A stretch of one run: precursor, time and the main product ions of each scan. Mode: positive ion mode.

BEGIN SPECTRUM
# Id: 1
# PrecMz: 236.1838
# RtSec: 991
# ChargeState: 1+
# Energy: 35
166.094;100.0
86.078;66.0
87.113;35.2
151.050;9.1
221.202;4.0
END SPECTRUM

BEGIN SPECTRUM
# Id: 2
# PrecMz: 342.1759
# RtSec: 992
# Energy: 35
162.884;100.0
324.879;90.6
326.021;62.4
274.092;60.9
327.028;52.4
296.040;50.7
324.174;50.5
117.117;25.9
300.957;9.0
296.970;7.9
300.262;6.0
252.949;5.2
332.809;5.1
180.097;5.0
178.201;4.6
310.049;3.9
279.222;3.7
319.079;3.2
177.111;3.1
315.150;3.0
254.061;2.7
295.105;2.7
230.971;2.6
313.795;2.6
228.191;2.4
270.124;2.3
320.016;2.2
297.839;2.1
END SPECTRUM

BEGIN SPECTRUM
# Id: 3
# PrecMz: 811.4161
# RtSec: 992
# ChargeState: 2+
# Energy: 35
737.066;100.0
736.333;85.8
680.086;74.8
1164.549;26.6
787.994;20.9
681.014;15.9
723.129;15.2
666.599;15.0
1165.545;12.9
801.751;11.6
1065.443;10.9
665.764;10.5
722.420;10.2
788.897;9.3
1222.638;8.6
1221.546;8.2
1066.494;7.9
994.347;6.8
793.220;6.3
1166.545;5.9
794.153;5.7
727.680;5.2
728.524;4.8
308.241;4.1
995.307;3.1
1136.632;2.9
456.248;2.9
1359.676;2.5
END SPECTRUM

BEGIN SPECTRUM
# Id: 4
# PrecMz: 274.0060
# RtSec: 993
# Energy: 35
256.102;100.0
255.177;64.4
203.143;55.0
227.793;47.5
233.148;32.4
262.231;27.1
210.109;26.4
264.850;26.2
177.030;24.1
246.103;23.2
189.084;21.8
230.092;21.0
213.878;20.0
175.165;15.7
161.065;15.2
272.027;14.3
244.153;14.3
247.919;13.5
121.149;13.2
201.105;12.8
199.220;12.4
92.992;11.7
131.156;11.2
185.147;10.9
230.931;10.8
246.927;8.4
257.813;8.0
238.821;7.6
END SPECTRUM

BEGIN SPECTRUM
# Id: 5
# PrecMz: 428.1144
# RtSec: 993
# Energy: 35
299.013;100.0
248.996;29.7
219.145;17.1
396.102;15.7
348.190;15.0
267.024;13.9
338.084;12.5
148.023;11.6
353.104;10.5
377.952;9.6
209.025;7.3
245.143;3.5
410.013;2.5
END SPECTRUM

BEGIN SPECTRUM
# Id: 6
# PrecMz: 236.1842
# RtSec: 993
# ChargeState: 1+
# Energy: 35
166.083;100.0
151.127;9.5
221.174;4.9
END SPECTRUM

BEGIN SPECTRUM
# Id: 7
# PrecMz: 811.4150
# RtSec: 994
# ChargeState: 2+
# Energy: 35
736.582;100.0
680.108;51.4
737.474;19.9
788.130;18.8
1164.550;15.6
722.582;15.1
666.086;12.6
1165.536;10.3
801.729;8.6
728.039;7.7
1065.439;7.0
793.179;6.8
681.071;6.7
1221.542;6.3
1166.589;5.4
1222.572;4.8
1066.432;4.3
789.213;4.2
994.448;4.1
794.220;3.8
723.572;3.0
308.142;2.6
995.500;2.4
END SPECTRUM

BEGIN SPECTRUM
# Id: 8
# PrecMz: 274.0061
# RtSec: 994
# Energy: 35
246.035;100.0
256.080;74.9
229.854;55.0
232.811;47.3
255.182;43.0
201.208;34.4
228.132;29.8
245.239;29.2
257.073;25.4
258.876;24.4
233.903;21.0
150.863;20.6
246.893;20.5
199.222;17.4
250.159;15.5
149.170;15.1
210.163;14.5
211.101;13.4
221.972;12.4
169.152;11.9
272.061;11.6
250.874;10.7
182.013;10.4
238.168;9.6
247.918;9.1
215.806;7.6
145.104;7.5
244.167;6.7
END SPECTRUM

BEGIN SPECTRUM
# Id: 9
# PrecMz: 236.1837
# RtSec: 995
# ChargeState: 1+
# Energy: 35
166.090;100.0
151.152;8.2
221.197;4.1
END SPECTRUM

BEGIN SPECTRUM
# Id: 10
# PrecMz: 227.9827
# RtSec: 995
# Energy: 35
186.948;100.0
210.185;24.7
182.130;17.4
211.201;15.6
166.158;15.1
209.086;14.0
165.074;11.1
88.096;11.0
205.097;9.5
184.148;9.1
183.234;8.8
212.031;7.0
116.155;5.0
164.216;3.1
191.087;3.0
121.011;3.0
171.076;2.6
95.117;2.5
155.949;2.5
200.060;2.5
218.832;2.5
199.006;2.3
196.211;2.2
158.104;2.1
END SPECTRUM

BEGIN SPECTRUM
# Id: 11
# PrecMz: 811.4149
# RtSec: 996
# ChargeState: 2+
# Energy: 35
736.579;100.0
680.085;50.6
737.464;20.9
1164.544;14.6
788.589;11.0
787.855;11.0
1165.568;10.4
723.081;9.6
666.480;8.2
681.096;8.1
1065.524;7.7
793.179;7.1
722.389;6.4
1221.540;6.4
665.784;6.1
801.732;5.5
794.101;5.2
1166.497;4.7
1066.509;4.5
727.852;4.0
1222.497;3.9
994.418;3.4
308.253;2.5
456.161;2.1
END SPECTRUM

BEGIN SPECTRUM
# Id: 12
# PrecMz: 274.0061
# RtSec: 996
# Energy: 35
255.211;100.0
256.139;57.5
233.069;31.2
246.050;31.0
217.216;30.0
201.223;29.3
245.125;23.6
189.130;20.0
210.079;18.4
259.181;17.9
247.998;17.7
228.265;16.5
227.282;13.7
105.129;13.5
163.182;13.5
177.136;13.1
149.104;12.5
250.906;12.1
192.794;11.3
199.130;10.6
191.194;10.2
259.790;9.7
121.080;9.7
237.752;9.1
214.173;8.0
234.106;7.8
265.868;7.2
135.169;6.9
END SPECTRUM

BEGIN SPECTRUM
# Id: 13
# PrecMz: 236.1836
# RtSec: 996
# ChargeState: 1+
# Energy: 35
166.140;100.0
86.096;67.7
151.074;9.7
221.064;3.8
END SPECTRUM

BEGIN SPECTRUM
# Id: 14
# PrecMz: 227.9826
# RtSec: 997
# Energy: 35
186.923;100.0
210.067;22.2
181.911;11.3
165.997;10.6
209.198;9.6
102.127;6.4
212.206;6.1
200.051;5.3
183.150;5.2
205.094;4.6
184.168;4.1
116.030;3.9
191.187;3.8
97.077;2.3
218.785;2.2
109.020;2.1
156.026;2.0
END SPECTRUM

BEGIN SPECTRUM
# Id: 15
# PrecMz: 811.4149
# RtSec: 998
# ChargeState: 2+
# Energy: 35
736.597;100.0
680.095;50.3
737.472;16.4
1164.567;15.4
722.703;14.9
666.103;11.2
787.856;10.3
788.616;9.7
681.023;8.9
1165.565;8.3
1221.591;7.1
801.707;6.7
1065.488;6.7
793.130;5.5
1222.536;4.0
727.702;4.0
1066.484;3.5
994.446;3.4
1166.541;3.2
793.876;3.0
308.252;2.9
538.421;2.1
END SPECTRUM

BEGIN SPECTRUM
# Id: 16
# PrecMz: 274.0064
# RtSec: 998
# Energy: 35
246.043;100.0
229.914;70.0
256.187;69.6
232.971;68.9
217.235;63.3
228.191;39.7
247.945;28.5
216.012;23.6
231.930;23.5
231.113;22.0
202.004;20.6
218.237;19.8
244.211;19.4
240.095;19.4
130.993;18.1
233.977;17.8
159.071;17.7
268.894;14.5
253.143;14.1
256.947;13.8
258.261;12.9
124.971;12.8
102.132;11.3
259.075;10.7
182.062;9.5
201.087;9.1
169.202;8.8
198.077;8.8
END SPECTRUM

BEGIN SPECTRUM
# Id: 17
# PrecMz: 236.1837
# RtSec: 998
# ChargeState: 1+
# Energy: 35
166.151;100.0
87.121;38.0
151.123;8.4
221.229;4.0
END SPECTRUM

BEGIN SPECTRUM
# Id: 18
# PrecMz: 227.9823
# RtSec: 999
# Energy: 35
186.997;100.0
210.094;15.3
211.080;7.1
166.128;6.3
182.073;5.9
209.252;5.3
184.116;4.9
183.130;4.1
207.260;3.4
211.998;3.3
200.168;3.0
135.142;2.2
107.128;2.2
156.035;2.1
END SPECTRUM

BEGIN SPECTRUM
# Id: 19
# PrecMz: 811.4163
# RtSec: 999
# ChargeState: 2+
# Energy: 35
736.557;100.0
680.486;25.5
679.815;23.9
788.114;18.0
737.479;17.8
1164.562;17.3
666.040;9.1
801.764;7.7
723.131;7.5
793.190;7.3
1221.638;7.0
1165.589;6.9
1065.497;6.9
722.387;4.7
1066.548;4.5
727.669;3.8
789.114;3.7
994.489;3.4
794.030;3.2
1166.572;3.0
1222.561;2.8
681.463;2.3
666.929;2.2
456.269;2.2
308.313;2.2
END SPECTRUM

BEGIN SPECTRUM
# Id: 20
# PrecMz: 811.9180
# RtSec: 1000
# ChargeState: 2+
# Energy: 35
736.951;100.0
680.278;37.1
788.524;20.8
681.027;14.9
1165.578;11.7
737.954;9.7
722.782;9.5
793.686;7.9
666.243;7.3
1164.667;7.3
723.624;5.9
1066.491;5.8
1222.559;4.8
1166.541;4.6
802.467;4.4
667.230;3.4
995.513;3.3
1065.487;3.1
728.111;3.0
794.622;3.0
801.819;3.0
789.502;2.8
1223.517;2.6
1221.775;2.4
671.571;2.3
729.008;2.0
END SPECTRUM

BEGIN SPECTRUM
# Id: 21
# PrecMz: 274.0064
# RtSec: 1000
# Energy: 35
256.192;100.0
255.158;91.0
231.182;68.0
246.206;45.8
228.086;40.3
233.108;33.6
203.193;31.7
230.120;29.8
264.716;23.5
189.096;23.4
217.236;21.1
135.063;21.0
258.995;20.5
210.105;19.2
214.083;18.5
193.106;16.1
216.139;14.1
232.154;13.7
248.082;12.8
211.175;12.3
170.899;11.5
260.036;11.3
196.012;10.9
234.021;9.4
218.159;9.4
242.073;7.8
139.101;7.3
204.816;7.3
END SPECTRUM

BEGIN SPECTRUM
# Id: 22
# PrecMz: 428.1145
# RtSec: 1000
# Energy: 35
298.946;100.0
248.999;45.6
338.115;21.2
219.052;20.5
378.063;19.9
396.020;16.9
348.113;16.3
266.983;14.9
148.118;12.3
209.031;8.0
245.128;5.4
353.021;4.1
312.178;3.6
321.063;3.3
196.073;3.3
339.038;3.2
202.065;2.6
221.181;2.2
302.952;2.1
END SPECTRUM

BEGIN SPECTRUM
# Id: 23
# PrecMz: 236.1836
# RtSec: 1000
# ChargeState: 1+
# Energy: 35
166.118;100.0
86.070;72.6
151.013;9.2
221.076;3.1
END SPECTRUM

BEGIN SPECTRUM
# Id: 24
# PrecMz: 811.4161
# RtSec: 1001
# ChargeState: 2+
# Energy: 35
737.022;100.0
736.294;89.2
679.831;46.8
680.528;40.7
788.101;31.8
1164.522;25.0
666.108;24.4
1165.537;17.1
722.319;16.6
1221.560;12.2
1065.498;11.7
793.264;11.6
801.689;11.1
723.073;9.2
1066.524;8.7
727.668;7.5
737.956;7.1
994.505;6.5
789.074;6.4
794.088;6.1
1222.562;5.3
308.209;4.9
1166.650;4.8
681.432;4.5
1223.553;3.4
995.552;3.2
667.124;2.8
555.351;2.6
END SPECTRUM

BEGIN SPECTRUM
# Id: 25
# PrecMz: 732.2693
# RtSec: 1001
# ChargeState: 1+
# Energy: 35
372.984;100.0
355.160;65.7
343.053;15.2
219.136;11.8
325.087;11.4
337.148;9.5
323.096;8.1
695.875;5.9
307.236;5.6
485.115;5.4
666.591;4.9
695.073;4.6
552.075;4.2
534.869;4.2
601.709;4.1
714.468;3.9
527.860;3.5
703.894;3.4
207.163;3.4
516.953;3.0
658.495;2.8
499.220;2.7
683.320;2.7
279.041;2.4
305.092;2.3
677.249;2.1
250.011;2.1
697.416;2.1
END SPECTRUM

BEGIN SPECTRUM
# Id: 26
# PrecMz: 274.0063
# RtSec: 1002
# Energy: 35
256.010;100.0
255.230;95.9
217.157;78.6
246.071;75.7
233.010;57.3
227.972;46.6
264.107;33.1
201.230;28.5
258.151;26.1
260.296;25.2
250.204;21.7
243.228;19.4
259.308;18.5
133.167;17.0
229.208;14.1
230.189;13.2
202.204;12.9
232.013;12.7
135.056;12.6
204.065;12.4
173.137;11.6
121.067;11.1
233.904;10.0
177.182;9.3
212.244;8.3
203.206;8.2
239.260;7.9
218.051;7.8
END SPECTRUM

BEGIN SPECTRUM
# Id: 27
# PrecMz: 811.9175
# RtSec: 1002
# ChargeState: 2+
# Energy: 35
736.799;100.0
680.267;50.2
737.571;43.4
788.512;22.7
681.073;20.9
1165.567;15.9
723.131;13.7
666.296;13.0
1222.590;9.1
1164.543;8.4
793.788;8.2
1066.566;7.8
802.151;7.3
1166.614;6.6
728.180;4.9
1065.489;4.4
995.412;4.1
722.501;3.3
1221.509;3.3
789.379;3.2
994.412;2.9
794.459;2.8
456.203;2.7
308.224;2.6
1223.638;2.6
666.984;2.6
1067.644;2.4
724.100;2.2
END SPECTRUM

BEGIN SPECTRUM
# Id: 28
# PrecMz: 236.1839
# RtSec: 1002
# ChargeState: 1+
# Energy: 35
166.081;100.0
86.112;75.4
151.173;8.9
221.126;4.1
END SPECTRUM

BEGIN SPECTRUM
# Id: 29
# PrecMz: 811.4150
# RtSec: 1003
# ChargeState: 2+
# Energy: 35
736.584;100.0
680.060;48.9
737.490;17.4
1164.532;15.9
788.607;12.5
681.002;11.4
787.839;11.3
666.062;11.2
1165.555;10.7
722.372;8.2
723.073;7.3
1065.504;7.2
793.172;7.2
1221.516;6.1
801.802;5.6
1222.541;4.3
994.480;4.1
794.068;4.0
666.891;3.8
1066.554;3.5
727.727;3.3
456.206;2.7
1166.585;2.6
995.494;2.3
308.274;2.2
1223.626;2.1
END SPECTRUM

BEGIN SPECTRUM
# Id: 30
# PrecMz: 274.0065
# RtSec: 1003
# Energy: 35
256.173;100.0
264.830;54.7
246.043;49.6
233.096;43.6
217.240;24.2
147.104;23.5
228.279;22.2
255.207;21.7
234.009;20.3
132.131;19.7
258.059;17.9
210.169;17.7
257.067;17.5
189.114;16.6
201.159;16.2
252.781;16.0
143.028;15.5
248.721;13.2
163.129;13.0
247.885;12.8
238.152;11.7
258.936;11.6
202.062;11.0
204.115;10.9
253.901;10.3
146.138;10.2
246.799;9.9
168.105;8.8
END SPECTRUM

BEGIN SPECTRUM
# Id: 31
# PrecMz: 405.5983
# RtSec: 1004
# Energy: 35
363.787;100.0
387.096;64.3
359.053;16.9
389.265;14.0
388.068;11.9
280.027;6.6
315.069;6.1
382.109;6.1
377.029;5.1
369.060;4.7
341.168;4.3
391.073;4.2
375.273;4.0
384.464;3.9
382.750;3.5
351.942;3.1
361.795;3.0
274.323;2.8
378.027;2.7
219.256;2.2
309.721;2.1
337.121;2.1
400.652;2.0
END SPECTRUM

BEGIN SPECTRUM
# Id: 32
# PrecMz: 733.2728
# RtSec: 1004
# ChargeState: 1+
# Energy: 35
374.069;100.0
372.738;88.3
344.252;54.3
658.569;50.3
356.288;49.0
697.285;35.3
695.409;34.1
505.776;30.7
603.491;28.1
325.808;25.7
640.303;22.3
324.197;20.6
714.548;20.3
710.501;19.0
660.872;17.3
651.795;17.2
293.986;16.5
679.845;16.5
547.264;16.2
686.410;15.4
667.675;15.3
284.966;13.5
349.127;13.2
343.176;11.4
484.964;11.2
642.394;10.9
696.291;10.7
430.296;10.4
END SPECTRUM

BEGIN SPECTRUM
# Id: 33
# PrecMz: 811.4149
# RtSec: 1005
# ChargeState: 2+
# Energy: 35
736.591;100.0
679.866;28.1
680.537;23.3
788.108;16.3
1164.544;15.5
737.549;14.0
722.654;12.1
666.084;10.6
1165.556;9.4
1221.550;7.1
1065.556;6.0
793.505;4.9
1222.569;4.2
802.044;4.1
1066.535;3.6
727.692;3.6
681.436;3.4
1166.555;3.3
788.983;3.2
794.200;3.1
723.609;2.7
994.430;2.6
801.381;2.6
995.478;2.2
END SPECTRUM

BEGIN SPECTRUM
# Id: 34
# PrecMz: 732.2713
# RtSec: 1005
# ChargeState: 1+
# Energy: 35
373.058;100.0
355.193;75.5
343.060;40.6
323.236;33.0
372.355;25.0
325.118;21.0
558.836;16.6
657.992;15.5
666.450;14.7
534.265;12.4
715.554;11.4
639.331;10.7
421.466;10.6
714.379;10.5
658.827;8.1
696.198;7.6
337.064;7.0
547.772;5.7
694.984;5.5
504.187;5.5
219.108;5.3
277.160;5.0
533.502;4.7
484.829;4.6
307.064;4.4
678.825;4.4
648.520;4.2
611.177;4.1
END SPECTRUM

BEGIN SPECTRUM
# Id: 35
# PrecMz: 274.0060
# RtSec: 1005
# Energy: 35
256.207;100.0
265.022;66.5
246.201;53.3
230.122;29.5
131.963;28.8
228.175;28.6
143.180;26.2
255.168;26.1
210.017;18.2
233.120;14.3
149.157;14.0
232.175;13.5
258.228;12.0
130.072;11.5
230.927;10.9
189.220;10.0
192.115;8.8
247.050;8.7
253.205;8.2
240.224;8.2
215.229;7.8
265.794;7.2
191.233;7.0
208.187;6.5
195.009;6.2
257.166;6.2
239.223;6.0
233.912;5.6
END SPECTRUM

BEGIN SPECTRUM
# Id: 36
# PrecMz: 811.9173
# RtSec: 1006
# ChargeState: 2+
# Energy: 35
736.782;100.0
680.261;47.3
737.543;40.3
788.574;23.6
1165.536;18.1
681.003;17.6
722.931;12.1
666.552;12.0
793.677;9.3
802.159;8.3
1164.476;7.8
1166.581;7.6
1222.614;6.8
723.652;6.2
1066.505;6.1
1065.656;4.9
728.574;4.7
665.804;4.0
995.456;3.5
1223.582;3.3
1221.536;3.0
794.467;3.0
308.220;2.9
727.762;2.6
789.508;2.6
994.384;2.6
1067.604;2.4
671.670;2.1
END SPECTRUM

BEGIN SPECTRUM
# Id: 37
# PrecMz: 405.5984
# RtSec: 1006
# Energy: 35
363.877;100.0
386.966;73.3
388.885;21.7
359.057;13.0
387.885;12.9
381.099;10.7
381.842;9.9
362.919;8.3
389.947;6.8
325.118;5.9
228.173;5.6
377.139;5.0
352.829;4.8
333.207;4.7
314.996;4.6
399.069;4.0
369.196;3.8
195.206;3.7
391.163;3.7
374.994;3.3
361.121;3.2
373.308;2.7
275.103;2.6
372.051;2.5
334.046;2.3
393.861;2.2
292.943;2.0
END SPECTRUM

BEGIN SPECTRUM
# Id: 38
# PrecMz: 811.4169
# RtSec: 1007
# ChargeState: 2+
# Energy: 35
736.629;100.0
680.104;46.7
737.566;24.0
788.147;22.2
1164.531;15.9
666.093;14.7
1165.506;12.7
1065.412;9.7
722.734;9.3
681.111;8.8
793.592;6.8
1222.546;5.3
1066.495;4.5
801.779;4.2
727.699;4.1
723.568;3.9
789.120;3.8
1221.541;3.7
1166.644;3.5
994.521;3.3
728.419;3.0
667.027;2.6
792.854;2.5
308.209;2.2
555.589;2.2
794.658;2.0
END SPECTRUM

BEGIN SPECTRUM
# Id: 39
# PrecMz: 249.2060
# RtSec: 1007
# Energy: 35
173.122;100.0
115.060;33.0
205.025;22.3
233.038;15.4
117.061;13.5
230.955;12.7
175.100;7.5
193.109;6.4
220.883;6.2
203.041;5.0
207.111;4.5
207.961;3.3
233.959;2.7
222.120;2.5
206.107;2.1
222.883;2.1
133.042;2.0
END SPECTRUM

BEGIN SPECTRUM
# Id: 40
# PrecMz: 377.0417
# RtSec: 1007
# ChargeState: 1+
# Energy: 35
308.901;100.0
307.934;32.9
END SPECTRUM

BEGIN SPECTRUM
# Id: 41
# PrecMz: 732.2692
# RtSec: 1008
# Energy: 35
372.790;100.0
658.783;71.9
343.051;53.8
355.171;51.3
601.907;29.4
713.985;20.8
718.066;18.7
324.968;17.8
323.218;16.3
716.670;16.1
219.238;14.1
285.846;13.3
431.138;13.3
552.575;12.4
444.781;11.9
707.975;11.8
722.621;11.6
501.787;11.1
473.997;10.2
343.701;10.2
538.474;9.6
535.174;9.4
686.062;9.2
382.398;8.2
516.556;8.1
633.947;8.0
303.204;7.8
681.272;7.5
END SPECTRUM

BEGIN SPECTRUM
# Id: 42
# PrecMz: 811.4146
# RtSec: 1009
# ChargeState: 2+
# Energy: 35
736.557;100.0
680.073;46.0
1164.562;15.1
666.056;12.2
737.538;12.2
681.044;11.3
788.595;9.5
787.824;9.2
1165.561;9.0
1065.536;7.5
793.417;6.5
723.174;6.1
801.829;5.5
1221.529;5.4
722.415;5.0
1222.567;3.7
727.648;3.5
994.451;2.9
1066.601;2.8
1166.602;2.6
995.471;2.5
456.221;2.4
794.161;2.3
1223.658;2.0
END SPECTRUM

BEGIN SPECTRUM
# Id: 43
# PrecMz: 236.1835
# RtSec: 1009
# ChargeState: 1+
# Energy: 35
166.061;100.0
86.116;69.6
87.115;39.7
151.141;8.8
221.093;4.0
END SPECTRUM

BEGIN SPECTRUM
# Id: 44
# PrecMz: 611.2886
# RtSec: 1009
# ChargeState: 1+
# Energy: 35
449.190;100.0
398.267;98.1
448.186;43.3
397.247;41.4
578.279;37.0
450.202;21.0
399.238;16.3
195.123;14.9
437.208;13.0
366.184;11.6
369.203;10.6
579.380;9.7
436.195;6.8
236.173;6.4
196.163;6.2
237.192;5.0
365.346;4.9
368.224;4.7
435.231;4.1
593.257;3.5
561.290;3.4
367.237;3.2
337.343;2.8
438.238;2.7
592.201;2.3
END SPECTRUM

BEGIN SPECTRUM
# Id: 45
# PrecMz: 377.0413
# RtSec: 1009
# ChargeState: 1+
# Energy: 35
308.974;100.0
307.996;30.9
END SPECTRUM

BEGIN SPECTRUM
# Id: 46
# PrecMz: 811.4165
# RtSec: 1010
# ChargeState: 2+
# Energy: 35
736.576;100.0
680.113;50.3
737.577;22.7
1164.537;16.3
788.057;16.2
666.067;13.0
1165.555;10.8
1221.566;8.2
1065.540;7.7
723.055;7.0
680.994;6.2
788.927;5.7
802.110;5.6
722.281;4.9
794.024;4.6
994.444;4.2
727.555;4.1
793.402;3.9
1066.570;3.6
1166.688;3.4
1222.606;3.4
728.582;3.2
456.295;2.4
801.476;2.3
666.987;2.3
308.301;2.1
995.536;2.0
END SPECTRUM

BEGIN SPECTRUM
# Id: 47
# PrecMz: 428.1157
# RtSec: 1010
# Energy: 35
298.991;100.0
219.103;36.7
339.131;13.0
348.104;8.6
353.037;7.7
248.972;5.1
396.103;2.9
338.149;2.5
202.081;2.5
409.976;2.2
END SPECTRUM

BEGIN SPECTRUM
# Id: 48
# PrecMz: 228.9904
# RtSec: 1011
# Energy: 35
211.045;100.0
182.954;55.4
210.141;29.7
188.053;22.7
212.093;22.0
116.086;19.0
187.212;16.2
184.915;15.4
201.138;14.0
169.065;11.7
186.170;11.2
130.159;10.9
193.123;10.0
173.023;9.5
175.181;9.5
111.136;9.2
114.077;7.7
199.016;7.6
168.102;7.5
155.133;7.5
171.008;7.4
108.996;7.2
157.094;6.8
152.828;6.7
213.140;6.3
220.180;6.2
129.142;6.0
167.013;5.9
END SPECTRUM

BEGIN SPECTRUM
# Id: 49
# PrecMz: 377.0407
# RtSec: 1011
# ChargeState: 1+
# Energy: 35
309.020;100.0
308.141;41.8
END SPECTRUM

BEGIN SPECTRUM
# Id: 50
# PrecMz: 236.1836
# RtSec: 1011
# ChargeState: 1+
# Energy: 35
166.091;100.0
86.108;66.2
87.107;35.3
151.091;9.6
221.199;3.5
END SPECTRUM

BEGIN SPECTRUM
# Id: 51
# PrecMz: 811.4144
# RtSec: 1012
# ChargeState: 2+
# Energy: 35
736.569;100.0
680.114;45.7
737.441;19.2
1164.562;14.7
722.626;14.0
788.613;11.9
1165.603;11.6
787.849;8.4
681.090;8.0
665.864;7.7
801.659;7.6
666.543;7.5
1065.547;7.0
1221.538;6.5
793.165;5.9
727.648;4.7
1222.571;4.2
794.100;3.6
994.525;3.1
1166.635;2.9
1066.510;2.7
728.447;2.3
308.209;2.3
723.536;2.2
456.169;2.0
671.185;2.0
END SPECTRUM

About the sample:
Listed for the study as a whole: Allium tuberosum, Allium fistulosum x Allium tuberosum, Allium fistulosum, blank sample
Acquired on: LTQ-FT (Thermo Fisher Scientific)
This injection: organism: Allium fistulosum; cultivar: Nissatonegi; tissue: leaf
Study: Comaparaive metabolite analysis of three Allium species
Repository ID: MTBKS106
